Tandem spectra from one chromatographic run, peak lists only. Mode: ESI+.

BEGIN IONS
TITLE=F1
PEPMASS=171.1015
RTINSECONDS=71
81.070 43
95.050 42
107.047 45
111.082 100
114.092 49
127.076 46
130.019 43
139.036 71
141.960 43
171.101 66
END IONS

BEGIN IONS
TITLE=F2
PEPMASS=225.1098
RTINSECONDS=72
99.045 21
105.034 27
155.068 27
178.083 20
179.080 21
184.985 29
207.138 24
209.152 26
217.074 32
225.109 100
END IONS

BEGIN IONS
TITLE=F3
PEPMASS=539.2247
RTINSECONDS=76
175.986 11
185.118 11
217.141 12
225.113 46
273.897 11
321.001 11
330.104 11
337.108 100
338.109 16
365.139 17
END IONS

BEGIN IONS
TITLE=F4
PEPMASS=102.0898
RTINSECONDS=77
79.019 26
83.082 11
88.029 45
91.039 33
97.025 60
102.091 100
END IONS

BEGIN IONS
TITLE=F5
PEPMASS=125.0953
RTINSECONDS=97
79.051 13
81.070 19
83.047 16
88.929 20
97.027 18
107.081 16
125.095 100
END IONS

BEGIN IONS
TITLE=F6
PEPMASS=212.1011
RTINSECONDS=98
105.033 50
105.067 7
133.100 6
144.812 8
149.060 100
150.039 6
150.063 17
151.110 7
152.021 7
165.092 6
END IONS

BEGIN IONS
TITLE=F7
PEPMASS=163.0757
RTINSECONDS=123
102.095 27
105.034 97
106.039 35
107.084 32
121.975 23
131.039 30
140.986 23
146.056 24
150.096 30
163.074 100
END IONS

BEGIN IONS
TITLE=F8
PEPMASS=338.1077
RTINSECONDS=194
95.085 14
123.077 10
147.045 11
165.094 10
241.183 11
303.158 12
319.210 15
322.217 13
336.218 16
338.107 100
END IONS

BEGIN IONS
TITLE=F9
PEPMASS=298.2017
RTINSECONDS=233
97.065 17
108.088 20
126.097 13
127.076 15
199.076 16
237.093 32
251.105 21
257.242 16
279.140 27
298.201 100
END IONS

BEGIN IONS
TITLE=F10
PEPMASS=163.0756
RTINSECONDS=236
77.079 31
96.053 37
105.035 96
106.070 38
117.037 38
123.048 31
138.984 28
142.024 43
152.079 36
163.074 100
END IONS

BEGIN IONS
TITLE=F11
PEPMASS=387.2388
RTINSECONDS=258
97.063 37
119.084 43
125.094 68
143.109 49
165.130 34
175.111 35
249.110 35
353.233 45
368.244 84
387.240 100
END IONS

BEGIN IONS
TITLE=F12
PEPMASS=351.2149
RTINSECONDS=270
89.056 15
123.079 11
196.148 10
268.066 10
271.154 12
333.181 10
333.250 14
349.163 10
349.196 26
351.215 100
END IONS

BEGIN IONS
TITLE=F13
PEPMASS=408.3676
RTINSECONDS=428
89.059 16
93.070 10
133.086 21
177.110 11
195.123 60
196.125 11
391.344 100
392.346 12
393.355 10
408.372 14
END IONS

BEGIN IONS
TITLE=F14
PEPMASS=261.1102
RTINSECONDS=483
75.095 13
141.000 16
161.108 11
173.044 13
183.105 11
219.166 11
224.061 14
227.167 15
241.108 12
261.111 100
END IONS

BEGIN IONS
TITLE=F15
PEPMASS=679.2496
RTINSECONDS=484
117.093 16
175.136 12
337.102 77
338.108 11
365.139 100
366.138 25
665.535 11
677.398 14
677.444 15
677.490 14
END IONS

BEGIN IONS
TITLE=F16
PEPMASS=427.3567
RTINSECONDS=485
135.116 16
149.133 18
153.106 17
203.180 16
380.393 21
409.347 18
412.360 25
425.338 18
425.377 15
427.355 100
END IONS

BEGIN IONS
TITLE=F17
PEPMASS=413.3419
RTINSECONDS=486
135.116 34
161.130 42
173.139 34
177.162 62
275.275 41
276.277 37
393.348 40
411.319 73
411.367 60
413.339 100
END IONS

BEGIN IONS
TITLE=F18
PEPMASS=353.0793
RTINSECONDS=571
151.093 35
151.122 40
161.020 38
173.151 46
216.921 39
218.919 62
324.049 39
351.214 100
351.249 39
353.078 61
END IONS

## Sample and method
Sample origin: Homo sapiens
Instrument: maXis
Preparation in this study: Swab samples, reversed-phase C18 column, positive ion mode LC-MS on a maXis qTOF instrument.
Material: swab, nose
Method: C18 column, positive mode, maXis
Study: Surferbiome Morocco
Keywords: surferbiome, americangut
